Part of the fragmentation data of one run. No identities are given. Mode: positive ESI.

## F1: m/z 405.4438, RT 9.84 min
97.1050,1.00
98.1060,0.17
111.1192,0.44
112.1233,0.16
125.1327,0.08
137.1358,0.05
149.1298,0.05
216.1376,0.06
221.1727,0.04
263.2762,0.05
278.0750,0.05
293.1437,0.05
403.3719,0.13

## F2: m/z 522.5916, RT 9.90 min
137.1375,0.05
208.2115,0.06
229.0337,0.05
239.2402,0.09
248.1716,0.04
263.1444,0.04
267.2683,0.06
268.2945,0.13
270.3193,0.10
272.2849,0.05
282.3179,0.05
284.3248,0.04
296.3282,0.28
300.3267,0.08
303.0565,0.04
328.3419,0.06
328.3635,0.07
329.3585,0.04
367.3415,0.05
506.5284,0.09
522.5923,1.00

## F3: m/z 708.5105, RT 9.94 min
109.1038,0.14
133.0932,0.05
179.1051,0.04
191.1806,0.05
227.1348,0.04
239.2367,0.05
246.1675,0.06
263.1435,0.04
265.1786,0.05
278.1721,0.05
305.1398,0.04
309.1629,0.04
383.1391,0.16
383.2191,0.05
393.3210,0.04
439.2000,0.61
440.2022,0.21
445.2125,0.04
449.2623,0.05
495.2656,1.00
496.2684,0.56
497.2876,0.04
551.2545,0.06
551.3231,0.90
552.3285,0.34
553.3342,0.08
607.3903,0.66
608.4006,0.20
609.3961,0.08
663.4474,0.17
665.4635,0.05
669.4019,0.10
708.5018,0.04

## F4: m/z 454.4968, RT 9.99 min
268.3028,0.01
282.3125,0.07
283.3203,0.02
285.3326,0.01
300.2553,0.01
300.3252,1.00
300.3760,0.01
301.3247,0.15
302.3312,0.04
328.3482,0.01
338.3814,0.01
356.3879,0.02
452.4319,0.01
452.5176,0.35

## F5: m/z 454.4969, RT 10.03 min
170.1875,0.01
173.2137,0.01
221.1117,0.01
228.2666,0.01
282.3141,0.04
284.3277,0.02
299.3157,0.01
300.3248,1.00
301.3277,0.24
328.3470,0.01
338.3804,0.02
340.3889,0.01
354.3984,0.01
356.3914,0.01
363.7878,0.01
452.5196,0.49

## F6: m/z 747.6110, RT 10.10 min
109.0975,0.01
151.0810,0.01
159.1140,0.01
165.0604,0.01
184.0698,0.02
195.1071,0.02
207.1044,0.02
238.9713,0.01
271.2490,0.01
274.2579,0.01
288.2869,0.01
335.2462,0.02
368.1966,0.01
371.1432,0.01
392.1506,0.01
433.3068,0.03
435.3240,0.01
452.3154,0.01
462.2741,0.01
463.2684,0.01
566.3718,0.01
605.5518,0.02
606.5558,0.01
745.5786,0.02
747.6105,1.00

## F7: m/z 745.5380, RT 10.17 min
109.1028,0.04
151.0455,0.04
187.1213,0.06
195.0982,0.05
207.1345,0.04
239.1734,0.05
243.2112,0.05
247.1226,0.05
248.1404,0.06
287.1837,0.05
301.1276,0.05
333.2001,0.06
377.2697,0.04
389.2722,0.05
393.2496,0.10
433.3101,1.00
434.3125,0.36
435.3109,0.14
451.3114,0.04
489.3467,0.04
492.3218,0.12
493.3141,0.05
505.3360,0.10
506.3297,0.06
524.3079,0.06
561.3732,0.05
602.4283,0.05
605.5391,0.07
616.4354,0.04
617.4503,0.13
620.4567,0.04
629.4708,0.05
657.4465,0.19
658.4510,0.10
685.4197,0.06
743.5624,0.06

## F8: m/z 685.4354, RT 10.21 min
685.4355,1.00

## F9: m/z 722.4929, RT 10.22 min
383.1431,0.02
439.2028,0.16
440.2056,0.03
495.2656,0.77
496.2703,0.22
497.2728,0.04
551.3275,0.72
552.3325,0.31
553.3379,0.04
607.3898,0.50
608.3945,0.22
609.3953,0.05
663.4532,0.26
664.4579,0.13
665.4618,0.02
685.4362,1.00
686.4395,0.07
703.4540,0.01

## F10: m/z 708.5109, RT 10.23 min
383.1379,0.03
439.2008,0.19
440.2102,0.04
495.2643,0.97
496.2671,0.30
497.2725,0.05
551.3269,1.00
552.3301,0.33
553.3340,0.08
607.3901,0.83
608.3917,0.32
609.3937,0.08
610.4072,0.01
663.4515,0.50
664.4549,0.24
665.4631,0.06

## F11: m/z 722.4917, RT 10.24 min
383.1415,0.02
439.2015,0.12
440.2056,0.04
495.2644,0.70
496.2655,0.21
497.2723,0.03
551.3271,0.68
552.3315,0.28
553.3304,0.06
607.3909,0.53
608.3918,0.22
609.3975,0.05
663.4528,0.25
664.4580,0.11
665.4573,0.02
685.4359,1.00
686.4414,0.05

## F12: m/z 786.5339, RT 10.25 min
122.0968,0.04
123.0925,0.14
124.0886,1.00
125.0867,0.20
126.0831,0.02
184.0756,0.06
439.1994,0.04
495.2639,0.24
496.2697,0.07
497.2699,0.02
551.3267,0.33
552.3300,0.08
553.3515,0.01
607.3901,0.29
608.3954,0.10
609.4022,0.01
663.4561,0.18
664.4567,0.06
665.4646,0.02

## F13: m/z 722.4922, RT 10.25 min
383.1379,0.02
439.2022,0.11
440.2036,0.04
495.2629,0.54
496.2683,0.15
497.2752,0.02
551.3268,0.52
552.3316,0.19
553.3299,0.04
607.3896,0.38
608.3933,0.14
609.3953,0.03
663.4545,0.20
664.4575,0.08
665.4577,0.01
685.4348,1.00
686.4366,0.06
703.4388,0.01

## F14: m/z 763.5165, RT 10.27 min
95.0892,0.02
97.0807,0.05
98.0772,0.11
99.0730,0.02
100.0699,0.01
100.1148,0.04
101.0731,1.00
102.0764,0.05
102.1308,0.63
103.1288,0.03
104.1400,0.02
106.0813,0.02
109.1062,0.02
121.1016,0.01
184.0753,0.06
297.1632,0.01
337.2663,0.01
368.2168,0.01
395.3636,0.01
488.3309,0.02
495.2695,0.04
551.3322,0.02
603.5388,0.03
607.2974,0.02
607.4023,0.02
647.4212,0.02
664.3049,0.02
761.5338,0.02
761.6379,0.01

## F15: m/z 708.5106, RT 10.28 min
383.1388,0.03
439.2020,0.16
440.2043,0.04
495.2643,0.97
496.2677,0.31
497.2702,0.05
551.3270,1.00
552.3305,0.35
553.3343,0.07
607.3900,0.80
608.3937,0.31
609.3975,0.08
663.4526,0.46
664.4572,0.21
665.4602,0.05

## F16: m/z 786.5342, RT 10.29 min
122.0972,0.02
123.0852,0.02
124.0892,1.00
125.0884,0.15
126.0974,0.02
151.1460,0.01
161.1337,0.02
165.0261,0.02
173.1320,0.02
179.1030,0.01
184.0737,0.33
185.0748,0.01
192.1848,0.02
200.1131,0.01
217.2016,0.02
313.2458,0.01
371.2799,0.01
383.1586,0.02
395.3659,0.02
439.2090,0.02
490.3612,0.02
495.2653,0.14
496.2795,0.03
551.3265,0.15
552.3315,0.04
607.3970,0.08
608.3945,0.05
609.4270,0.01
614.4893,0.01
663.4587,0.08
664.4534,0.04
682.4689,0.01
720.6531,0.07
721.6456,0.02
784.4455,0.01

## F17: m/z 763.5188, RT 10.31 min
97.9750,0.04
101.0737,1.00
102.0779,0.04
102.1301,0.16
104.0753,0.03
105.0712,0.06
147.1231,0.04
153.1344,0.04
167.1042,0.05
184.0462,0.03
184.0732,0.18
197.0215,0.04
205.1872,0.03
239.2334,0.03
240.2431,0.04
257.2285,0.04
275.1638,0.04
335.2177,0.03
377.2726,0.03
451.3477,0.07
505.3480,0.04
551.3161,0.06
587.3146,0.03
607.3975,0.03
621.3716,0.05
641.4492,0.03
702.5203,0.03
759.5836,0.03
761.5992,0.03

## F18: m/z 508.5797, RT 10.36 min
95.0898,0.01
109.1017,0.01
192.0992,0.01
207.2269,0.01
215.0278,0.01
219.1490,0.01
256.3000,0.03
272.2895,0.01
282.3032,0.01
283.2740,0.01
284.3325,0.06
285.3372,0.01
338.3808,0.03
339.3704,0.01
340.4019,0.01
351.0479,0.01
356.3876,0.24
357.3925,0.07
367.4175,0.01
440.8322,0.01
506.5667,0.02
508.5796,1.00

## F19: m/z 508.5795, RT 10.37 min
110.1079,0.01
179.0732,0.01
181.0916,0.01
256.2959,0.03
257.3051,0.01
270.3099,0.01
272.2943,0.01
281.2977,0.01
282.3151,0.01
283.0846,0.01
284.3299,0.03
301.3214,0.01
328.3617,0.01
334.7516,0.01
337.1718,0.01
338.3734,0.03
339.3771,0.01
340.3905,0.02
341.4033,0.01
354.3785,0.01
356.3188,0.01
356.3856,0.21
357.3893,0.03
358.3861,0.01
384.4105,0.01
466.5391,0.01
505.4488,0.01
506.4105,0.01
506.5731,0.01
508.5798,1.00

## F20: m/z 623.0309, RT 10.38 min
267.9375,0.08
269.9299,0.05
289.9472,0.08
291.9453,0.04
300.3284,0.20
301.3358,0.05
307.9500,0.05
308.9390,0.06
329.9628,0.07
331.9507,0.08
351.9626,0.05
352.9479,0.07
353.9517,0.06
371.9644,0.06
393.9706,0.24
394.9612,0.04
413.9854,0.13
415.9801,0.15
433.9808,0.07
455.9856,0.23
456.9929,0.05
475.9947,0.15
476.9950,0.06
477.9921,0.26
478.9718,0.07
495.9989,0.08
540.0040,1.00
541.0093,0.21
542.0077,0.06
558.0143,0.33
604.5907,0.06
619.6823,0.05
620.6250,0.07
620.7019,0.21
621.4081,0.06
623.0338,0.84

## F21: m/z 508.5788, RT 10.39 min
123.1172,0.01
166.9891,0.01
184.2050,0.01
184.9833,0.01
237.1178,0.01
252.2656,0.01
256.2529,0.01
256.2977,0.02
257.2990,0.01
267.2495,0.01
272.2910,0.02
284.3295,0.05
309.7902,0.01
310.3422,0.01
334.3936,0.01
338.3786,0.04
340.3836,0.02
356.3876,0.24
357.3871,0.03
404.7888,0.01
431.1530,0.01
492.5529,0.01
506.3373,0.01
506.5684,0.02
508.5790,1.00

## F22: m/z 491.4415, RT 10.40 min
99.0438,0.08
122.9740,0.04
146.0824,0.07
151.1508,0.06
188.9932,0.07
220.1872,0.06
309.1006,0.05
326.8377,0.05
335.1852,0.04
417.2062,0.04
476.4895,0.05
489.2394,0.05
491.4402,1.00

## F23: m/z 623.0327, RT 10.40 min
125.9918,0.04
182.9673,0.04
185.0280,0.04
208.9688,0.05
246.9236,0.05
248.9778,0.04
274.9228,0.04
282.2760,0.08
289.9384,0.05
290.9214,0.07
292.9254,0.05
300.3228,0.32
301.3313,0.07
311.9471,0.06
329.9480,0.05
331.9503,0.06
333.9491,0.05
351.9586,0.08
393.9648,0.25
413.9810,0.15
415.9699,0.16
455.9791,0.10
475.9854,0.19
477.9824,0.36
478.9925,0.09
520.0070,0.05
539.9269,0.04
540.0067,1.00
540.9952,0.05
542.0167,0.04
558.0165,0.34
605.6454,0.05
620.6306,0.10
620.7080,0.30
621.4261,0.08
623.0330,0.99

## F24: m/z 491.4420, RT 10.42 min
123.1193,0.06
133.9785,0.07
135.9754,0.06
185.0574,0.08
195.1036,0.09
224.8735,0.05
229.1206,0.05
231.1223,0.05
238.2569,0.06
239.1277,0.07
272.8003,0.08
278.1555,0.05
321.1290,0.05
333.8213,0.05
353.1499,0.06
363.7794,0.05
405.2278,0.06
489.3812,0.05
491.4397,1.00

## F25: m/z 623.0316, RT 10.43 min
204.9693,0.08
247.9931,0.07
267.9442,0.10
282.2847,0.06
290.9192,0.09
292.9277,0.07
300.3265,0.55
301.3331,0.06
331.9533,0.14
340.3575,0.07
349.9604,0.06
351.9639,0.09
354.9338,0.06
368.3922,0.08
373.9732,0.05
391.9760,0.06
393.9673,0.27
413.9753,0.20
415.9799,0.07
455.9935,0.28
456.9886,0.07
457.9732,0.06
475.9945,0.31
476.9961,0.06
477.9848,0.37
478.9995,0.07
540.0045,0.91
541.0038,0.15
558.0212,0.36
559.0262,0.11
604.6420,0.06
620.3752,0.05
620.6201,0.05
620.6994,0.17
621.4272,0.05
623.0279,1.00

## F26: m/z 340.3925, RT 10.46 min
130.9830,0.01
161.1358,0.01
198.2242,0.01
199.0026,0.02
202.1469,0.01
216.2307,0.02
217.2420,0.02
241.2581,0.01
254.2835,0.12
256.2967,0.03
272.2936,0.06
282.3172,0.02
283.3071,0.02
286.3112,0.01
297.1275,0.01
338.2961,0.01
338.3824,0.03
340.3919,1.00

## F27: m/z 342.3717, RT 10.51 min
114.1306,0.03
128.1455,0.02
142.1636,0.02
143.1643,0.03
156.1805,0.01
199.2265,0.02
226.0422,0.02
226.2577,0.02
240.2626,0.03
254.2821,0.36
255.2822,0.06
256.2948,0.05
257.0091,0.01
272.2947,0.22
273.3007,0.05
282.3151,0.06
287.3120,0.03
298.3463,0.02
299.3490,0.02
310.3361,0.03
312.3467,0.02
319.0309,0.01
340.3340,0.02
340.3927,1.00

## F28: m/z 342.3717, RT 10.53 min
102.0985,0.02
142.1602,0.02
151.0965,0.01
153.0417,0.02
170.1880,0.03
186.1900,0.01
187.1109,0.01
195.1396,0.01
197.0724,0.01
198.2221,0.03
216.2264,0.01
227.0954,0.01
254.2834,0.38
255.2870,0.06
256.2986,0.02
272.2932,0.18
273.2920,0.04
282.3172,0.05
296.1831,0.01
298.3453,0.02
310.2944,0.01
310.3450,0.05
311.3542,0.01
340.3329,0.02
340.3915,1.00
342.3728,0.07

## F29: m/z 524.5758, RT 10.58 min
95.0868,0.07
145.1256,0.05
239.2375,0.08
240.2670,0.05
242.2704,0.06
244.2591,0.06
256.2996,0.06
267.2671,0.08
268.2745,0.11
268.3014,0.40
269.3034,0.10
272.2970,0.21
282.3158,0.22
287.3055,0.05
296.3323,0.74
297.1436,0.05
297.3320,0.19
300.3302,0.15
324.3638,0.05
352.3098,0.05
352.3551,0.44
353.3573,0.16
354.3843,0.08
355.3689,0.11
370.3678,0.23
371.3775,0.06
377.3753,0.06
467.2760,0.07
506.5609,0.21
507.5474,0.06
522.2550,0.07
522.5560,0.46
522.5927,0.99
524.5730,1.00

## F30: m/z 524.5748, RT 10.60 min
109.1062,0.09
113.0646,0.05
119.9528,0.05
214.1166,0.04
239.2379,0.10
240.2679,0.06
267.2699,0.09
268.3033,0.50
269.3071,0.10
272.2904,0.06
272.3221,0.06
282.3098,0.13
285.3421,0.04
296.3311,0.41
297.2757,0.05
297.3357,0.08
300.3281,0.17
301.3391,0.05
312.3686,0.04
323.3358,0.05
324.3772,0.04
328.3583,0.09
336.3609,0.04
338.3740,0.08
352.3558,0.21
352.3986,0.08
353.3550,0.09
354.3791,0.12
370.3347,0.04
370.3672,0.20
371.3673,0.11
429.4367,0.06
506.5109,0.05
506.5750,0.10
522.5942,1.00
524.5737,0.66

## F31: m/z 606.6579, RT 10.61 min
95.0901,0.05
123.1158,0.06
191.1069,0.04
210.1139,0.08
211.0585,0.04
230.0303,0.04
238.1192,0.04
256.2538,0.04
267.2590,0.05
282.0968,0.04
284.2968,0.07
284.3267,0.06
296.3300,0.10
299.3421,0.04
300.2903,0.04
307.1538,0.05
310.3280,0.05
322.3091,0.04
323.1994,0.04
324.3644,0.05
328.3535,0.04
352.3924,0.16
488.4170,0.04
603.6131,0.04
604.6223,0.09
606.6524,1.00

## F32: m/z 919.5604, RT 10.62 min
459.2121,0.02
460.2258,0.03
476.2604,0.03
477.2632,0.07
503.2434,0.05
504.2502,0.03
505.2524,0.02
518.2085,0.02
518.2529,0.03
531.2364,0.16
532.2504,0.05
536.2542,0.02
545.2644,0.02
559.2322,0.13
560.2395,0.04
591.1185,0.02
591.2596,1.00
592.2619,0.41
593.2643,0.10
609.2809,0.03
610.2759,0.02
627.2607,0.02
639.2732,0.02
659.2886,0.16
660.2861,0.06
661.2912,0.04
677.2986,0.41
678.2548,0.03
678.3087,0.18
679.3090,0.02
887.5416,0.02
888.5345,0.02
901.5332,0.02
902.5460,0.02
902.5747,0.02
919.5558,0.20

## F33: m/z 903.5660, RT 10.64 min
459.2192,0.05
460.2233,0.22
461.2323,0.08
473.2286,0.03
492.2504,0.27
493.2527,0.08
505.2238,0.16
506.2238,0.05
515.2456,0.10
519.2366,0.24
520.2445,1.00
521.2501,0.35
522.2535,0.06
533.2528,0.04
534.2568,0.05
547.2662,0.09
548.2778,0.14
549.2781,0.05
575.2675,0.11
576.2750,0.04
591.2554,0.03
592.2684,0.04
593.2737,0.10
594.2779,0.03
606.2831,0.78
607.2868,0.35
608.2924,0.06
635.2863,0.15
636.2932,0.08
703.3528,0.05
825.5236,0.05
885.5545,0.15
886.5618,0.19
887.5626,0.10
888.5717,0.04
903.5653,0.85

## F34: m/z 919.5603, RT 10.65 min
251.1155,0.04
311.2993,0.04
419.3152,0.03
452.0981,0.03
476.2535,0.05
480.2207,0.04
503.2374,0.14
504.2607,0.04
513.2283,0.06
515.2449,0.04
520.2503,0.06
531.2393,0.26
532.2361,0.12
536.2477,0.05
545.2538,0.06
559.2390,0.10
560.2458,0.04
564.2748,0.03
565.2392,0.04
591.2598,1.00
592.1844,0.04
592.2582,0.41
593.2660,0.12
659.2729,0.11
660.2933,0.09
670.3817,0.04
677.2999,0.57
677.4695,0.04
678.2219,0.05
678.3055,0.27
679.2899,0.10
869.5249,0.04
876.5701,0.04
887.5197,0.04
901.5573,0.05
919.5633,0.26

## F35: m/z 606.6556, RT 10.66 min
95.0906,0.06
198.1119,0.06
211.0870,0.06
267.2637,0.08
275.1819,0.06
281.2846,0.05
282.3138,0.05
284.2936,0.05
291.1168,0.06
311.3531,0.06
323.2949,0.05
323.3296,0.22
324.3308,0.09
326.3826,0.05
328.3621,0.05
336.1773,0.05
352.3955,0.11
604.6648,0.12
606.6558,1.00

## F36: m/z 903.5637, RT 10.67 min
459.2149,0.05
460.2240,0.23
461.2292,0.10
492.2508,0.26
493.2537,0.09
505.2222,0.12
506.2256,0.04
515.2418,0.07
516.2464,0.03
519.2372,0.30
520.2446,1.00
521.2501,0.30
522.2528,0.05
533.2505,0.07
547.2715,0.07
548.2763,0.16
549.2784,0.07
550.2870,0.03
575.2615,0.14
576.2681,0.05
593.2763,0.15
594.2795,0.05
605.2736,0.03
606.2835,0.87
607.2871,0.32
608.2877,0.08
635.2845,0.15
636.2894,0.07
676.3225,0.03
703.3504,0.07
704.3454,0.03
885.5554,0.12
886.5607,0.20
887.5626,0.09
888.5665,0.03
903.5654,0.78

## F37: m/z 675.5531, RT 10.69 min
145.0977,0.03
164.1046,0.03
184.0728,0.05
185.1292,0.03
187.0066,0.03
195.1014,0.02
222.1286,0.03
227.1688,0.03
335.2201,0.03
354.4031,0.03
365.2498,0.03
377.3551,0.03
487.2847,0.02
585.4963,0.02
660.6560,0.03
673.5154,0.02
673.5551,0.04
673.6460,0.02
675.5525,1.00

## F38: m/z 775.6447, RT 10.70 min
116.1096,0.02
141.1309,0.02
185.0779,0.02
213.1231,0.02
227.2016,0.02
305.2823,0.02
335.2106,0.02
336.2272,0.03
439.2272,0.02
489.3571,0.02
528.4541,0.02
605.4755,0.02
771.6429,0.03
773.5813,0.03
773.6526,0.03
775.6385,1.00

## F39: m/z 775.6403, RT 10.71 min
109.1065,0.02
135.0853,0.02
159.1221,0.02
167.1018,0.01
173.0957,0.01
225.0473,0.02
237.2221,0.01
345.0836,0.02
429.0938,0.01
706.6253,0.02
743.6010,0.01
772.6481,0.01
773.5992,0.02
775.6414,1.00

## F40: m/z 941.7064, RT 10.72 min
181.0529,0.11
247.1314,0.11
317.2083,0.25
335.2210,0.32
353.1499,0.14
377.2591,0.11
445.2541,0.10
461.3529,0.11
541.3873,0.17
597.3629,0.10
611.4625,0.18
629.4770,0.16
667.4583,0.14
669.4537,0.10
671.4854,0.11
683.4844,0.17
685.4768,0.13
701.4960,0.26
702.4965,0.15
703.4968,0.11
713.4972,0.13
724.5321,0.10
740.5960,0.15
741.5504,0.13
753.5306,0.21
765.5338,0.69
766.5212,0.23
835.6038,0.62
836.6077,0.28
837.6096,0.13
853.6157,1.00
854.6292,0.36
855.6044,0.18
923.7042,0.13
924.6946,0.12
941.7062,0.33

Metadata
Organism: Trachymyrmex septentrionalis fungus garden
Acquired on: maXis
Study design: Fungus gardens of the fungus-growing ant Trachymyrmex septentrionalis were treated with Trichoderma sp. JKS1884 or PBS control or left untreated (dry), with or without ants. Fungus garden and ant extracts were sampled at day 0, 2 and 4 to follow metabolite changes during colonization.
Material: fungus garden
Extract: dichloromethane:methanol 2:1
Treatment: untreated (dry)
Time: day 4
Data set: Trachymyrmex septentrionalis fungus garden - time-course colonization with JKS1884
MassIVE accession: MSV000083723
